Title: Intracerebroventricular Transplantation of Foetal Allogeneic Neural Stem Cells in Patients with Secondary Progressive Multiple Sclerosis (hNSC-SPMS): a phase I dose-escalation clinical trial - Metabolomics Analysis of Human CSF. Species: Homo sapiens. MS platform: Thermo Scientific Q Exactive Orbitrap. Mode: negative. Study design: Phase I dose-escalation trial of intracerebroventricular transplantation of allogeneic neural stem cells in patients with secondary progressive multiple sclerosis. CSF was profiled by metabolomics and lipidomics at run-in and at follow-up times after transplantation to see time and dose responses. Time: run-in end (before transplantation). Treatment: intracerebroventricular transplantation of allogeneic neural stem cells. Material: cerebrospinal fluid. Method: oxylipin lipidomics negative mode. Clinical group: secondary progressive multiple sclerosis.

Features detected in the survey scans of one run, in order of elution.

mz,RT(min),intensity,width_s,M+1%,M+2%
258.959,0.88,6.1e4,2,-,-
347.979,0.88,6.1e4,3,-,-
142.050,0.88,6.1e4,2,-,-
294.940,0.88,5.9e4,2,-,-
144.066,0.88,5.7e4,22,-,-
110.024,0.88,5.5e4,9,-,-
116.034,0.88,5.4e4,5,-,-
141.030,0.88,5.2e4,6,-,-
490.944,0.88,5.1e4,1,-,-
169.061,0.88,5.1e4,64,-,-
438.998,0.88,4.9e4,1,-,-
250.976,0.88,4.9e4,5,-,-
143.951,0.88,4.9e4,6,-,-
136.862,0.88,4.7e4,12,-,-
260.994,0.88,4.6e4,1,-,-
537.882,0.88,4.6e4,4,-,-
199.022,0.88,4.6e4,4,-,-
188.046,0.88,4.3e4,4,-,-
184.944,0.88,4.1e4,5,-,-
166.949,0.88,4.0e4,3,-,-
208.974,0.88,3.9e4,2,-,-
525.917,0.88,3.9e4,1,-,-
144.966,0.88,3.8e4,8,-,-
243.932,0.88,3.7e4,11,-,-
114.935,0.88,3.6e4,2,-,-
271.940,0.88,3.6e4,3,-,-
170.056,0.88,3.5e4,1,-,-
260.956,0.88,3.4e4,2,-,-
160.998,0.89,3.1e5,3,-,-
154.061,0.89,1.3e5,13,-,-
166.062,0.89,1.1e5,7,-,-
154.927,0.89,1.1e5,16,-,-
316.956,0.89,1.0e5,2,-,-
162.995,0.89,9.8e4,3,-,-
369.961,0.89,9.6e4,3,-,-
471.863,0.89,9.4e4,3,-,-
204.941,0.89,8.3e4,3,-,-
322.856,0.89,7.9e4,3,-,-
217.884,0.89,7.9e4,7,-,-
473.859,0.89,6.6e4,3,-,-
